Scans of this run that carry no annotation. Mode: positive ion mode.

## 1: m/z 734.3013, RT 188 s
[129.1036 / 5972 | 209.0970 / 1153 | 211.7614 / 1417 | 213.0841 / 1626 | 226.1109 / 1626 | 226.1509 / 1153 | 244.1263 / 2834 | 253.0804 / 1153 | 278.1219 / 1191 | 315.1651 / 1229 | 344.1321 / 1417 | 355.1626 / 1985 | 362.1360 / 3252 | 363.1420 / 1437 | 470.2225 / 2268 | 490.2277 / 1229 | 491.2317 / 2136 | 495.2049 / 1305 | 556.2492 / 1210 | 574.8647 / 1153 | 606.2468 / 1379 | 734.3011 / 10000]

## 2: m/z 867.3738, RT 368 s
[320.1078 / 676 | 321.8849 / 596 | 322.9093 / 550 | 395.3276 / 607 | 402.0513 / 573 | 431.0961 / 561 | 438.1993 / 538 | 441.4760 / 596 | 453.1688 / 10000 | 453.2904 / 882 | 454.1716 / 2842 | 455.1597 / 1191 | 455.2028 / 756 | 456.1559 / 733 | 464.0911 / 561 | 473.1102 / 848 | 476.5711 / 630 | 509.3455 / 561 | 570.1475 / 665 | 594.9895 / 584 | 595.7122 / 630 | 749.1093 / 676]

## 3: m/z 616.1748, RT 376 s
[140.0910 / 938 | 156.1091 / 784 | 180.8971 / 672 | 227.1247 / 784 | 230.0037 / 826 | 298.9182 / 756 | 319.1448 / 798 | 328.1024 / 714 | 331.2678 / 686 | 348.9990 / 840 | 459.0646 / 686 | 479.1219 / 869 | 494.0829 / 812 | 497.1364 / 770 | 526.8964 / 742 | 557.1602 / 2325 | 558.1723 / 966 | 567.3364 / 798 | 586.3276 / 897 | 595.2952 / 1036 | 598.1942 / 840 | 616.1763 / 10000]

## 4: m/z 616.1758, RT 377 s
[89.0633 / 319 | 129.1111 / 355 | 137.9534 / 324 | 147.0790 / 324 | 257.1384 / 329 | 279.0348 / 308 | 303.1361 / 339 | 324.2394 / 324 | 428.7961 / 329 | 469.1235 / 366 | 474.2826 / 308 | 498.1437 / 877 | 499.1461 / 319 | 543.1569 / 433 | 555.1621 / 350 | 557.1038 / 648 | 557.1605 / 2527 | 558.1640 / 1321 | 559.1786 / 538 | 601.7581 / 339 | 614.1884 / 746 | 616.1752 / 10000]

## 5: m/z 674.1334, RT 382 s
[520.1519 / 415 | 521.1380 / 1429 | 557.1577 / 513 | 558.1635 / 873 | 594.1722 / 676 | 595.1682 / 829 | 605.3952 / 508 | 614.1829 / 535 | 616.1732 / 10000 | 617.1789 / 5161 | 618.1860 / 1227 | 638.1680 / 540 | 656.1771 / 1489]

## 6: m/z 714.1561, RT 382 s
[101.0816 / 1057 | 103.9779 / 838 | 129.1018 / 1202 | 222.9168 / 1202 | 225.1572 / 856 | 242.1457 / 911 | 328.2889 / 1020 | 334.9167 / 1075 | 359.0101 / 1221 | 397.1945 / 892 | 456.8940 / 874 | 465.0799 / 911 | 472.0246 / 874 | 482.1845 / 892 | 554.1460 / 1020 | 577.1354 / 947 | 592.0729 / 1020 | 616.1750 / 10000 | 617.1739 / 5303 | 618.1489 / 966 | 656.4179 / 984 | 666.1301 / 911]

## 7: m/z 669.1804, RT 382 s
[101.0736 / 899 | 231.1139 / 1151 | 335.2078 / 989 | 405.7538 / 1097 | 444.8773 / 953 | 499.0740 / 899 | 519.1578 / 971 | 568.3346 / 971 | 575.5081 / 1079 | 581.8680 / 935 | 594.1674 / 917 | 614.1792 / 2177 | 615.4435 / 1205 | 615.9022 / 1349 | 616.1746 / 10000 | 617.1793 / 5483 | 617.8524 / 1187 | 618.1833 / 989 | 650.0723 / 1043 | 653.1472 / 828 | 656.1694 / 1241 | 667.2695 / 1043]

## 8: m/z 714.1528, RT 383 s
[105.9432 / 715 | 184.0762 / 1210 | 200.1070 / 894 | 309.1492 / 908 | 351.1854 / 784 | 397.0760 / 701 | 401.2022 / 701 | 425.1645 / 688 | 425.3039 / 674 | 455.3108 / 853 | 462.2466 / 715 | 464.0776 / 825 | 466.9425 / 688 | 497.1533 / 784 | 614.1810 / 1692 | 616.1774 / 10000 | 617.1792 / 2957 | 618.1765 / 1266 | 620.4347 / 715 | 635.1923 / 660 | 643.1880 / 770 | 706.0940 / 743]

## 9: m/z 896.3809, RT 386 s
[474.2688 / 516 | 614.1832 / 1098 | 615.1821 / 516 | 616.1766 / 10000 | 617.1749 / 5483 | 617.2759 / 457 | 618.1806 / 1632 | 634.1761 / 457 | 673.1396 / 410]

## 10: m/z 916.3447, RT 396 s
[224.0226 / 1035 | 244.9007 / 776 | 371.1645 / 920 | 403.0083 / 790 | 430.2132 / 876 | 505.2487 / 833 | 542.3195 / 876 | 550.1766 / 790 | 553.6370 / 833 | 586.9339 / 776 | 594.1646 / 1696 | 614.1932 / 1235 | 616.1749 / 6538 | 617.1790 / 2788 | 618.1848 / 1479 | 638.1576 / 1149 | 654.1633 / 1982 | 656.1677 / 10000 | 657.1678 / 4080 | 658.1887 / 1193 | 678.1479 / 1293 | 916.3448 / 804]

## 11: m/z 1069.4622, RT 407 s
[287.0911 / 744 | 329.7858 / 982 | 341.2108 / 878 | 364.2234 / 938 | 385.2274 / 744 | 454.2938 / 893 | 496.3386 / 848 | 555.2892 / 759 | 607.8294 / 1057 | 614.1840 / 1622 | 615.3853 / 744 | 616.1779 / 10000 | 616.2540 / 774 | 617.1732 / 5225 | 618.1754 / 1146 | 634.1913 / 744 | 748.1245 / 848 | 775.0917 / 744 | 909.9766 / 863 | 976.3311 / 863 | 977.4432 / 1012 | 1069.4637 / 1086]

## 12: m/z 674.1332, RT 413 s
[155.1492 / 908 | 253.2008 / 1039 | 345.1324 / 941 | 350.1879 / 891 | 357.2334 / 1023 | 358.1447 / 974 | 390.2177 / 891 | 400.1638 / 1304 | 413.2967 / 1056 | 418.1277 / 1089 | 507.1760 / 941 | 521.1442 / 1337 | 557.1642 / 924 | 594.1707 / 2426 | 595.1648 / 924 | 616.1779 / 10000 | 617.1818 / 5347 | 618.1747 / 1287 | 654.1655 / 1139 | 656.1667 / 1353 | 658.1600 / 974 | 658.2125 / 1139]

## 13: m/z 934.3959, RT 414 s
[132.1004 / 1061 | 145.0463 / 1061 | 207.0211 / 831 | 257.1602 / 969 | 339.2979 / 954 | 376.3596 / 954 | 441.3123 / 831 | 484.8422 / 846 | 509.0799 / 846 | 516.8958 / 1077 | 519.3255 / 908 | 548.2103 / 892 | 583.3074 / 1338 | 614.1783 / 1661 | 614.6450 / 877 | 615.1781 / 1046 | 616.1776 / 10000 | 616.6277 / 908 | 617.1755 / 6309 | 618.1823 / 2646 | 634.1904 / 1061 | 899.2853 / 877]

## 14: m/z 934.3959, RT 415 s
[184.0735 / 815 | 249.0741 / 624 | 308.7579 / 701 | 315.1971 / 637 | 374.7766 / 688 | 412.7795 / 599 | 440.3152 / 714 | 477.1393 / 649 | 526.4714 / 930 | 589.8217 / 637 | 614.1784 / 1070 | 616.1757 / 10000 | 616.4653 / 701 | 616.8157 / 662 | 617.1795 / 4624 | 618.1791 / 1210 | 656.1654 / 955 | 657.2183 / 726 | 713.6572 / 815 | 775.0746 / 751 | 845.9160 / 790 | 857.4778 / 662]

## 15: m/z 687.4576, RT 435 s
[343.2237 / 2041 | 349.2118 / 1193 | 365.1362 / 1846 | 365.2055 / 3169 | 365.2647 / 836 | 366.1358 / 562 | 366.2090 / 898 | 367.2227 / 10000 | 368.2263 / 2252]

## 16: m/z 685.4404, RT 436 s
[325.2099 / 460 | 343.2249 / 1179 | 344.2282 / 756 | 349.2115 / 587 | 363.1775 / 474 | 363.2396 / 492 | 365.1354 / 2336 | 365.2061 / 10000 | 366.1380 / 515 | 366.2099 / 2788 | 366.2560 / 410 | 367.2228 / 3884 | 367.3209 / 505 | 368.2281 / 706]

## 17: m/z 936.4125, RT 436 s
[262.9078 / 486 | 343.1227 / 486 | 359.2026 / 574 | 365.2140 / 486 | 375.1538 / 653 | 419.2992 / 521 | 495.1344 / 556 | 533.3032 / 486 | 561.2302 / 486 | 598.0816 / 494 | 614.1854 / 1509 | 615.1760 / 662 | 616.1756 / 10000 | 616.2601 / 512 | 617.1791 / 3945 | 617.2574 / 927 | 618.1797 / 2047 | 618.2780 / 512 | 620.0488 / 494 | 634.1781 / 591 | 636.1956 / 494 | 717.4059 / 521]

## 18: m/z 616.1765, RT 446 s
[119.0862 / 439 | 149.0271 / 417 | 253.1500 / 490 | 258.2836 / 534 | 301.1391 / 1558 | 335.1228 / 1464 | 336.1305 / 673 | 337.1020 / 432 | 337.1321 / 446 | 341.2129 / 549 | 363.7375 / 519 | 478.2251 / 497 | 508.8109 / 490 | 527.1464 / 527 | 543.1491 / 600 | 557.1620 / 2979 | 558.1707 / 1229 | 559.1659 / 673 | 614.1755 / 593 | 614.2656 / 432 | 614.3642 / 556 | 616.1747 / 10000]

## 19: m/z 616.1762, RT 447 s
[97.0634 / 521 | 203.1469 / 483 | 291.1230 / 627 | 293.2046 / 612 | 302.1812 / 468 | 335.1223 / 687 | 336.1148 / 589 | 336.1552 / 536 | 337.1022 / 982 | 337.2737 / 559 | 341.2115 / 1035 | 346.2447 / 491 | 369.3090 / 491 | 515.1304 / 483 | 555.1641 / 1095 | 557.1628 / 3188 | 557.2411 / 680 | 558.1650 / 1178 | 559.1784 / 551 | 588.3017 / 529 | 614.1726 / 1436 | 616.1759 / 10000]

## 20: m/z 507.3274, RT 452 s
[125.0973 / 926 | 138.0512 / 859 | 151.1150 / 1212 | 182.1125 / 842 | 184.0733 / 1061 | 230.0906 / 977 | 249.1147 / 1061 | 268.2232 / 1313 | 278.2047 / 1010 | 279.1505 / 875 | 284.0573 / 926 | 302.1430 / 1077 | 307.0519 / 859 | 334.9676 / 959 | 355.2011 / 875 | 417.2660 / 1077 | 449.1472 / 859 | 461.2689 / 1094 | 465.2985 / 926 | 501.0209 / 943 | 505.4668 / 1077 | 507.3246 / 10000]

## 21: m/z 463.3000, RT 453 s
[102.8519 / 1548 | 143.0826 / 1063 | 149.0571 / 993 | 153.0761 / 947 | 156.0795 / 993 | 164.9304 / 1432 | 194.9662 / 1271 | 199.1489 / 947 | 214.1165 / 1063 | 243.0433 / 1039 | 293.2122 / 1063 | 294.1695 / 1016 | 294.2001 / 1108 | 301.1450 / 1063 | 337.1727 / 947 | 338.1655 / 970 | 361.1221 / 1039 | 377.1911 / 2426 | 396.1767 / 1016 | 428.2764 / 1247 | 460.3417 / 993 | 463.3035 / 10000]

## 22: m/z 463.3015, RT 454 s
[83.0869 / 1497 | 95.0897 / 1293 | 98.9901 / 1270 | 109.1074 / 1678 | 111.0423 / 1134 | 155.0302 / 1338 | 164.9280 / 1406 | 168.1417 / 1270 | 190.9707 / 1224 | 200.8921 / 1224 | 215.0892 / 1111 | 237.1054 / 1134 | 294.3255 / 1157 | 318.9416 / 1179 | 321.9020 / 1383 | 322.0840 / 1473 | 345.2428 / 1565 | 368.1941 / 1270 | 377.0771 / 1383 | 384.2441 / 1157 | 444.2694 / 1406 | 463.2985 / 10000]

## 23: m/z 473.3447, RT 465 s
[112.0755 / 1235 | 128.1192 / 1482 | 139.1116 / 1070 | 151.1202 / 988 | 164.9270 / 1132 | 167.0664 / 1091 | 169.0635 / 1357 | 171.0336 / 1193 | 179.1076 / 1214 | 180.9024 / 1091 | 184.0748 / 1378 | 231.1386 / 1235 | 277.1057 / 1357 | 286.8152 / 1338 | 295.1838 / 1357 | 303.1569 / 1173 | 327.9727 / 1152 | 355.2192 / 1420 | 415.2270 / 1008 | 417.4009 / 1091 | 471.7708 / 1482 | 473.3447 / 10000]

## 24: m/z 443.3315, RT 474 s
[98.9900 / 1119 | 109.0986 / 1102 | 119.0839 / 1102 | 125.0927 / 787 | 135.0801 / 1049 | 142.9473 / 2046 | 145.1036 / 909 | 165.1623 / 787 | 177.0989 / 1031 | 179.9993 / 804 | 191.1300 / 1136 | 209.1370 / 944 | 210.7932 / 944 | 211.0906 / 1014 | 228.9250 / 1171 | 251.2084 / 927 | 258.2003 / 997 | 304.1328 / 787 | 359.2208 / 997 | 387.1210 / 1031 | 398.1971 / 857 | 443.3328 / 10000]

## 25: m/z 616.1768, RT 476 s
[97.1008 / 1000 | 133.0803 / 1032 | 149.0989 / 1113 | 177.1180 / 1064 | 180.9051 / 1032 | 185.0811 / 952 | 191.0976 / 1016 | 290.2187 / 1000 | 292.2235 / 968 | 321.2042 / 1177 | 337.2315 / 1129 | 341.1377 / 1049 | 351.2894 / 1145 | 358.2092 / 936 | 359.2935 / 1129 | 395.2764 / 952 | 471.1321 / 1097 | 557.1657 / 4517 | 558.1611 / 1436 | 613.9861 / 984 | 614.1872 / 1791 | 616.1763 / 10000]

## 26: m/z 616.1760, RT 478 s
[107.0468 / 1053 | 133.0802 / 1089 | 166.0913 / 1285 | 262.0609 / 1393 | 291.2284 / 1179 | 304.2444 / 2036 | 307.2649 / 1018 | 315.1901 / 1107 | 319.1835 / 1750 | 321.2312 / 1071 | 323.1627 / 1018 | 327.2385 / 1018 | 333.2385 / 1536 | 346.2412 / 1018 | 371.1528 / 982 | 436.2454 / 1250 | 557.1604 / 3911 | 558.1692 / 1732 | 559.1649 / 1554 | 614.1815 / 1339 | 614.3697 / 1125 | 616.1768 / 10000]

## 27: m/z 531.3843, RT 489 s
[115.0752 / 1388 | 117.8532 / 1459 | 120.9702 / 1411 | 121.0664 / 1339 | 133.0849 / 1196 | 151.1276 / 1627 | 164.9126 / 1124 | 164.9305 / 2345 | 165.0633 / 1508 | 176.9910 / 1436 | 184.0819 / 1842 | 230.1696 / 1268 | 285.1312 / 1292 | 299.0558 / 1172 | 304.2309 / 1244 | 321.1046 / 1459 | 340.8331 / 1124 | 361.2102 / 1196 | 361.2669 / 1364 | 413.1235 / 1411 | 439.3154 / 1531 | 531.3890 / 10000]

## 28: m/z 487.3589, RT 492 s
[79.0531 / 908 | 124.0612 / 1127 | 163.1124 / 861 | 164.9404 / 1002 | 165.0987 / 798 | 193.0477 / 798 | 222.9080 / 876 | 224.1413 / 767 | 236.0874 / 1033 | 245.1866 / 986 | 257.0934 / 782 | 264.1306 / 955 | 290.9839 / 892 | 298.9864 / 798 | 300.1699 / 876 | 312.1200 / 751 | 324.1637 / 751 | 327.1878 / 892 | 370.2645 / 814 | 429.2607 / 751 | 478.5077 / 876 | 487.3590 / 10000]

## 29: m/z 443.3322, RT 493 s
[90.9698 / 677 | 106.9727 / 861 | 138.0933 / 959 | 139.0771 / 832 | 158.0795 / 945 | 193.0836 / 734 | 195.0969 / 804 | 215.1418 / 705 | 231.0959 / 663 | 243.1087 / 705 | 252.1832 / 1016 | 257.0679 / 677 | 269.1227 / 889 | 286.9190 / 804 | 299.1686 / 621 | 334.2878 / 875 | 366.7044 / 1002 | 371.2099 / 875 | 405.1855 / 677 | 418.1315 / 790 | 437.5288 / 649 | 443.3319 / 10000]

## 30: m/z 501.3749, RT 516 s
[87.0452 / 754 | 147.0816 / 740 | 151.0642 / 740 | 163.1587 / 687 | 164.9300 / 1130 | 178.0904 / 781 | 195.0753 / 660 | 211.0915 / 700 | 222.1555 / 848 | 224.0974 / 660 | 230.9939 / 888 | 249.1814 / 673 | 251.0520 / 781 | 272.2008 / 781 | 275.2429 / 700 | 315.2014 / 700 | 354.2664 / 687 | 357.3185 / 781 | 457.2866 / 740 | 467.2403 / 714 | 475.4616 / 821 | 501.3726 / 10000]

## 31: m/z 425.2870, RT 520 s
[85.0280 / 345 | 85.0555 / 432 | 91.0514 / 345 | 101.0618 / 444 | 107.0875 / 339 | 109.1021 / 401 | 120.0819 / 308 | 132.1028 / 327 | 142.9527 / 382 | 155.1815 / 382 | 174.7895 / 376 | 253.1472 / 314 | 280.2080 / 308 | 281.1638 / 308 | 293.0428 / 345 | 324.3237 / 672 | 329.2157 / 345 | 351.1931 / 321 | 365.2825 / 364 | 383.2752 / 370 | 394.8730 / 407 | 425.2864 / 10000]

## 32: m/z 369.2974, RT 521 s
[97.0674 / 1428 | 121.1034 / 1093 | 143.9592 / 1030 | 145.1111 / 1512 | 160.0728 / 1030 | 173.1363 / 1177 | 190.1697 / 1282 | 191.0946 / 1093 | 194.1015 / 1135 | 213.1117 / 1135 | 215.1274 / 1576 | 229.1902 / 966 | 232.2185 / 1387 | 237.1823 / 1008 | 246.9049 / 945 | 311.3061 / 1198 | 324.3285 / 1261 | 325.3309 / 1912 | 327.2299 / 1407 | 335.3041 / 1323 | 367.2683 / 1681 | 369.2951 / 10000]

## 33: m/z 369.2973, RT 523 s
[79.0532 / 1107 | 81.0719 / 1426 | 130.1589 / 1595 | 143.9831 / 1469 | 145.0991 / 1170 | 148.1124 / 1340 | 165.1269 / 1213 | 166.1041 / 1511 | 179.1846 / 1255 | 206.0614 / 1320 | 223.1101 / 1532 | 229.0307 / 1128 | 231.0719 / 1426 | 268.3108 / 1787 | 283.2575 / 1170 | 308.2867 / 1234 | 324.3243 / 2128 | 325.3211 / 1277 | 331.2059 / 1298 | 331.2348 / 1213 | 367.1388 / 1170 | 369.2957 / 10000]

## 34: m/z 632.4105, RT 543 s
[118.0818 / 1268 | 196.1005 / 1288 | 205.1207 / 1306 | 207.1098 / 1063 | 209.0769 / 1250 | 224.0997 / 1194 | 228.1350 / 1157 | 247.2078 / 1063 | 293.1820 / 1473 | 307.2228 / 1157 | 319.2721 / 1100 | 377.2309 / 1119 | 408.3006 / 1157 | 460.2622 / 2891 | 461.2743 / 1586 | 461.3239 / 1138 | 520.2864 / 1268 | 572.3932 / 2239 | 575.3628 / 1119 | 629.4161 / 1343 | 630.4042 / 1082 | 632.4111 / 10000]

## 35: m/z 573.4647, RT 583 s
[83.0527 / 1187 | 85.0280 / 1299 | 131.0678 / 1094 | 137.0980 / 1317 | 164.1146 / 1021 | 196.9899 / 1058 | 197.8445 / 1039 | 207.1245 / 1169 | 227.1967 / 983 | 264.8553 / 1039 | 265.1401 / 1039 | 273.1886 / 983 | 287.1385 / 1113 | 385.3097 / 1539 | 441.3384 / 1094 | 455.3499 / 1076 | 464.1727 / 1039 | 465.2354 / 1002 | 569.3433 / 1410 | 571.0690 / 1281 | 571.3112 / 1614 | 571.4170 / 10000]

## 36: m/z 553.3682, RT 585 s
[96.8658 / 1473 | 133.0871 / 1740 | 134.0888 / 1740 | 163.1093 / 2150 | 177.1233 / 1545 | 181.1221 / 4131 | 192.0742 / 1545 | 206.1237 / 1570 | 208.1339 / 2729 | 209.1414 / 1691 | 219.1080 / 1570 | 226.1280 / 1522 | 234.1110 / 1691 | 236.1288 / 10000 | 252.1158 / 2391 | 273.1555 / 1860 | 284.0879 / 1545 | 373.3351 / 1594 | 510.4225 / 1691 | 550.6229 / 5967 | 551.6251 / 4517 | 551.6858 / 1522]

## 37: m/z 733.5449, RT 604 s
[89.0594 / 974 | 184.0722 / 2627 | 193.1029 / 922 | 196.1089 / 1375 | 219.2667 / 1339 | 227.1302 / 887 | 253.1342 / 1130 | 283.2238 / 1287 | 293.2024 / 991 | 358.4229 / 887 | 388.2331 / 905 | 404.3257 / 1026 | 417.0916 / 1148 | 449.2022 / 922 | 505.3374 / 1531 | 539.2687 / 1113 | 657.1772 / 1148 | 675.4437 / 1113 | 705.8403 / 1061 | 730.5132 / 956 | 731.4658 / 1826 | 733.5408 / 10000]

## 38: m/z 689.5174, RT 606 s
[140.0790 / 1227 | 170.1999 / 1267 | 181.0938 / 1187 | 184.0717 / 2314 | 184.8889 / 1368 | 190.8989 / 1288 | 232.0822 / 1288 | 238.1486 / 1509 | 295.1835 / 1167 | 343.2369 / 1449 | 368.3662 / 1248 | 386.2071 / 1187 | 446.7287 / 1328 | 488.1617 / 1207 | 491.0603 / 1570 | 498.3409 / 1691 | 498.4264 / 1328 | 524.7944 / 1368 | 632.4435 / 1227 | 686.4299 / 1549 | 687.4371 / 1328 | 689.5165 / 10000]

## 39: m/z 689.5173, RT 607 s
[149.1909 / 1191 | 156.9121 / 1172 | 226.9537 / 1323 | 256.0333 / 1134 | 271.1844 / 1267 | 316.1613 / 1210 | 340.2163 / 2061 | 343.3068 / 1229 | 396.2289 / 1096 | 431.2442 / 1267 | 467.8151 / 1267 | 498.3343 / 1305 | 536.8115 / 1267 | 547.2659 / 1229 | 573.3934 / 1115 | 610.4687 / 1853 | 620.8608 / 1342 | 632.4505 / 1720 | 668.4774 / 1115 | 686.4458 / 1985 | 687.5104 / 1512 | 689.5192 / 10000]

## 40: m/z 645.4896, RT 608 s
[123.0822 / 1151 | 159.1283 / 1272 | 179.0658 / 1151 | 190.0159 / 1203 | 222.9582 / 1031 | 223.1007 / 1048 | 235.1291 / 1185 | 235.2083 / 1117 | 261.1697 / 1203 | 263.1234 / 1615 | 283.0496 / 1203 | 300.1510 / 997 | 321.1462 / 1048 | 325.2738 / 1065 | 343.1663 / 1168 | 343.2289 / 980 | 350.1166 / 1134 | 421.3647 / 1134 | 446.3750 / 980 | 592.6241 / 1117 | 643.5291 / 1804 | 645.4910 / 10000]

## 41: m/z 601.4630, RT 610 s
[48.9877 / 600 | 89.0602 / 491 | 117.0083 / 491 | 125.0637 / 663 | 133.0890 / 700 | 180.1166 / 518 | 185.8844 / 491 | 187.0598 / 527 | 220.1207 / 564 | 239.1481 / 536 | 250.1885 / 518 | 257.1471 / 545 | 305.2148 / 573 | 368.1593 / 509 | 397.3248 / 545 | 410.2704 / 582 | 557.3975 / 682 | 559.9911 / 536 | 583.4103 / 545 | 595.8315 / 518 | 599.4769 / 573 | 601.4631 / 10000]

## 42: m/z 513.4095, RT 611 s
[107.9719 / 616 | 124.0830 / 520 | 124.1184 / 560 | 132.0727 / 632 | 144.1138 / 440 | 149.1273 / 480 | 173.0482 / 448 | 177.1092 / 504 | 177.1595 / 568 | 191.1050 / 520 | 203.0328 / 440 | 253.1810 / 432 | 274.2743 / 456 | 284.2611 / 424 | 324.1880 / 471 | 346.0404 / 456 | 371.1750 / 471 | 413.3398 / 416 | 452.3115 / 471 | 457.4243 / 656 | 480.4086 / 416 | 513.4093 / 10000]

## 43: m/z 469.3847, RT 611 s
[109.0715 / 1068 | 111.1196 / 1049 | 113.0579 / 1068 | 121.1140 / 1349 | 121.1599 / 1161 | 155.1240 / 1143 | 163.1095 / 1199 | 183.0684 / 955 | 184.2051 / 1217 | 205.1999 / 1011 | 214.1337 / 1180 | 231.1013 / 974 | 231.2101 / 992 | 252.1289 / 1049 | 253.1431 / 1180 | 273.1545 / 1068 | 298.3398 / 1011 | 298.9719 / 1124 | 373.8486 / 1030 | 425.3213 / 1068 | 467.3264 / 1199 | 469.3853 / 10000]

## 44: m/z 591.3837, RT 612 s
[58.9752 / 1259 | 124.0825 / 1324 | 142.9707 / 1324 | 193.0482 / 2384 | 193.0776 / 1589 | 211.0556 / 1744 | 214.1191 / 1324 | 258.9127 / 1412 | 261.1404 / 1434 | 285.1357 / 1214 | 286.8954 / 1214 | 295.1074 / 1281 | 310.3132 / 1412 | 360.3024 / 1458 | 419.2264 / 1324 | 419.2531 / 1744 | 481.2714 / 1876 | 491.3451 / 1236 | 531.3611 / 1633 | 543.4330 / 1281 | 589.4178 / 2406 | 591.3855 / 10000]

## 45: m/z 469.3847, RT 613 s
[83.0850 / 361 | 84.0864 / 271 | 86.0610 / 276 | 95.0876 / 291 | 123.0424 / 367 | 137.0812 / 296 | 159.1182 / 256 | 166.1293 / 296 | 170.1528 / 241 | 179.0697 / 291 | 181.1265 / 361 | 184.8885 / 236 | 205.0350 / 256 | 213.0706 / 256 | 273.1778 / 301 | 387.3478 / 256 | 389.3730 / 346 | 391.3525 / 266 | 415.3958 / 271 | 452.4768 / 291 | 466.5380 / 321 | 469.3844 / 10000]

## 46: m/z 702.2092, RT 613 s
[149.0490 / 1846 | 150.0464 / 1406 | 184.0731 / 2407 | 223.0644 / 4148 | 266.9937 / 1530 | 281.0527 / 1547 | 282.0437 / 1934 | 285.0093 / 2319 | 297.0759 / 1599 | 298.0861 / 1564 | 299.0586 / 5254 | 341.0174 / 1388 | 355.0674 / 10000 | 355.1263 / 1388 | 356.0719 / 4834 | 357.0698 / 1687 | 359.0243 / 7856 | 360.0274 / 1758 | 371.0975 / 3252 | 373.0818 / 2532 | 429.0862 / 3567 | 430.0894 / 1934]

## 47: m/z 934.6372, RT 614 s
[415.1760 / 2100 | 416.1736 / 1342 | 471.2363 / 4810 | 472.2393 / 3120 | 527.3015 / 7871 | 528.3069 / 3601 | 528.3511 / 1458 | 563.2211 / 1195 | 581.2375 / 5640 | 583.3613 / 1938 | 620.2878 / 1268 | 637.2991 / 9111 | 638.2972 / 1545 | 639.4188 / 2260 | 675.3464 / 2041 | 676.3681 / 1676 | 693.3668 / 6631 | 694.3613 / 2522 | 731.4140 / 5117 | 749.4222 / 10000 | 750.4224 / 3279 | 934.6346 / 1428]

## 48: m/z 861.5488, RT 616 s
[69.0255 / 1312 | 243.1515 / 1498 | 415.1747 / 5674 | 416.1789 / 3198 | 437.2202 / 1442 | 471.2392 / 9556 | 472.2361 / 5229 | 527.2960 / 10000 | 528.3019 / 3438 | 529.3023 / 1737 | 563.2244 / 3420 | 581.2388 / 3752 | 582.2279 / 1700 | 583.3603 / 3345 | 619.2883 / 3716 | 620.2910 / 1571 | 637.3011 / 2329 | 638.3115 / 1498 | 675.3530 / 2181 | 731.4125 / 2588 | 732.4153 / 2957 | 861.5499 / 2089]

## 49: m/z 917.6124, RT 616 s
[149.0603 / 1641 | 415.1749 / 9316 | 416.1805 / 2070 | 471.2333 / 10000 | 527.3015 / 8853 | 527.3606 / 1831 | 528.2999 / 6084 | 529.3029 / 1560 | 581.2371 / 5415 | 582.2397 / 4316 | 619.2894 / 2549 | 637.2952 / 5718 | 638.3026 / 3359 | 639.3116 / 2181 | 639.4279 / 1417 | 675.3482 / 2771 | 676.3491 / 1560 | 693.3593 / 3025 | 694.3676 / 1528 | 731.4194 / 1481 | 732.4073 / 1433 | 749.4323 / 1783]

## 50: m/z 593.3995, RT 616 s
[106.0718 / 695 | 123.0776 / 706 | 149.0667 / 945 | 165.0523 / 752 | 167.0743 / 1173 | 177.0537 / 968 | 186.0876 / 854 | 195.0623 / 1572 | 209.1099 / 797 | 211.0609 / 729 | 213.0774 / 1652 | 214.0775 / 1059 | 237.1295 / 900 | 255.2284 / 763 | 310.3210 / 740 | 479.2542 / 980 | 481.2756 / 2449 | 482.2733 / 865 | 531.3707 / 865 | 533.3914 / 945 | 591.3872 / 2769 | 593.3980 / 10000]

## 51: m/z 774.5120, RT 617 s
[190.8993 / 1103 | 196.8623 / 1085 | 204.1197 / 1176 | 221.9710 / 1266 | 223.0919 / 1157 | 273.0236 / 1393 | 314.1812 / 1176 | 334.1659 / 1772 | 335.1859 / 1284 | 339.2486 / 1157 | 393.1954 / 1157 | 409.2327 / 2097 | 461.2381 / 1284 | 557.2443 / 1067 | 577.0255 / 1067 | 633.4945 / 1140 | 714.4954 / 2206 | 718.5076 / 1393 | 772.0054 / 1085 | 772.1600 / 1121 | 772.4901 / 2786 | 774.5109 / 10000]

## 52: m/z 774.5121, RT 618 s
[117.0731 / 1202 | 133.0870 / 1564 | 158.1270 / 1523 | 184.0698 / 2064 | 231.1049 / 1202 | 247.0515 / 1223 | 260.1591 / 1383 | 295.1184 / 1302 | 321.0647 / 1262 | 322.1770 / 1302 | 334.1666 / 1362 | 337.2199 / 1383 | 409.2370 / 1664 | 462.2550 / 1283 | 504.6763 / 1243 | 542.5419 / 1323 | 662.3942 / 1824 | 714.5078 / 2445 | 715.4955 / 1302 | 727.4982 / 1462 | 772.4852 / 4771 | 774.5076 / 10000]

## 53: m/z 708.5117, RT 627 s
[262.8434 / 430 | 364.9673 / 503 | 396.1776 / 412 | 495.2650 / 3284 | 496.2706 / 503 | 497.2540 / 624 | 551.3292 / 6816 | 552.3272 / 3635 | 553.4171 / 406 | 591.4694 / 418 | 607.3903 / 10000 | 607.8245 / 521 | 608.3957 / 4155 | 609.3970 / 927 | 663.4530 / 6274 | 663.5496 / 466 | 664.4589 / 4373 | 665.4613 / 1139 | 687.4768 / 479 | 706.4822 / 739 | 708.5052 / 800]

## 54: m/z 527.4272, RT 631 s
[113.0647 / 1587 | 151.1129 / 1755 | 162.1266 / 1226 | 170.9737 / 1538 | 177.1258 / 1178 | 211.0883 / 1298 | 212.0308 / 1418 | 251.0862 / 1250 | 300.1738 / 1443 | 314.2911 / 1178 | 316.2782 / 1515 | 337.1620 / 1178 | 357.2390 / 1490 | 379.0529 / 1370 | 382.3380 / 1250 | 413.2889 / 1202 | 419.9878 / 1466 | 465.4452 / 1202 | 479.3829 / 1466 | 509.4846 / 1298 | 511.5641 / 1707 | 527.4262 / 10000]

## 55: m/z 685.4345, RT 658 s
[87.0431 / 1133 | 131.0767 / 1335 | 133.0882 / 1133 | 216.9652 / 1276 | 255.1181 / 1215 | 301.1352 / 1356 | 375.0384 / 1174 | 389.2641 / 1215 | 403.1318 / 1154 | 404.2860 / 1194 | 425.2057 / 1335 | 447.9311 / 1235 | 453.2516 / 1316 | 495.2849 / 1133 | 591.3483 / 1133 | 608.4174 / 1396 | 630.3772 / 1316 | 631.8454 / 1133 | 650.4430 / 1154 | 682.5232 / 1295 | 683.4369 / 2590 | 685.4337 / 10000]

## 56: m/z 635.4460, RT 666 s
[123.0421 / 820 | 125.0968 / 1006 | 142.9419 / 944 | 145.9881 / 883 | 158.9699 / 1053 | 223.8787 / 898 | 247.2029 / 975 | 297.8658 / 820 | 317.1574 / 867 | 391.1943 / 1130 | 411.1880 / 836 | 413.0847 / 898 | 418.3413 / 1177 | 431.1868 / 883 | 455.3556 / 1099 | 467.2585 / 851 | 521.3021 / 1578 | 523.3170 / 1888 | 523.3858 / 1254 | 585.3908 / 898 | 633.4200 / 2090 | 635.4473 / 10000]

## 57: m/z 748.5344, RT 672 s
[84.8761 / 1238 | 100.9881 / 1514 | 101.0980 / 1331 | 109.1053 / 1881 | 164.9160 / 1193 | 221.1286 / 1628 | 225.0745 / 1307 | 268.9637 / 1261 | 303.1435 / 1766 | 339.1877 / 1284 | 346.1940 / 1331 | 372.8982 / 1216 | 380.0837 / 1193 | 391.2245 / 1261 | 471.3571 / 1216 | 498.8671 / 1216 | 521.3678 / 1376 | 642.3181 / 1514 | 685.5731 / 1307 | 689.5061 / 2454 | 709.3770 / 1514 | 748.5292 / 10000]

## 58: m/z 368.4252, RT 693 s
[93.0712 / 1021 | 97.0694 / 1079 | 98.0669 / 1329 | 106.0927 / 1176 | 133.0940 / 1098 | 147.1151 / 1079 | 149.1012 / 1156 | 179.1022 / 751 | 184.8891 / 1176 | 213.1147 / 925 | 221.0426 / 906 | 221.1874 / 1060 | 239.0874 / 1079 | 252.0983 / 867 | 258.1722 / 809 | 268.3052 / 963 | 274.2836 / 790 | 283.2644 / 828 | 285.1813 / 886 | 303.1360 / 906 | 329.2230 / 1079 | 368.4224 / 10000]

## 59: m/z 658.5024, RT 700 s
[84.0885 / 783 | 118.9779 / 759 | 121.0685 / 1053 | 140.1427 / 808 | 190.9025 / 857 | 202.0606 / 783 | 247.2019 / 845 | 252.9797 / 820 | 291.3168 / 906 | 335.0592 / 808 | 391.1531 / 869 | 419.4298 / 881 | 427.2621 / 857 | 427.3525 / 833 | 434.2525 / 1028 | 544.3615 / 1261 | 545.3569 / 991 | 546.3718 / 979 | 547.3926 / 1151 | 655.5252 / 1175 | 656.4832 / 3416 | 658.5015 / 10000]

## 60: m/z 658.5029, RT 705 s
[114.1009 / 427 | 207.0637 / 826 | 225.0768 / 756 | 225.1493 / 567 | 242.2829 / 434 | 293.2138 / 448 | 321.0446 / 476 | 353.2909 / 476 | 362.9963 / 462 | 387.1595 / 455 | 407.9648 / 504 | 421.2281 / 504 | 423.1805 / 427 | 434.2498 / 539 | 505.3082 / 441 | 546.3784 / 2267 | 547.3746 / 700 | 548.3894 / 462 | 655.5615 / 763 | 656.4881 / 462 | 656.5413 / 665 | 658.5024 / 10000]

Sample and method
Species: Mus musculus
Mass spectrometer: maXis
Health: healthy
Sex: female
Extract: ethanol-water (9:1)
Genotype: specific pathogen free
Method: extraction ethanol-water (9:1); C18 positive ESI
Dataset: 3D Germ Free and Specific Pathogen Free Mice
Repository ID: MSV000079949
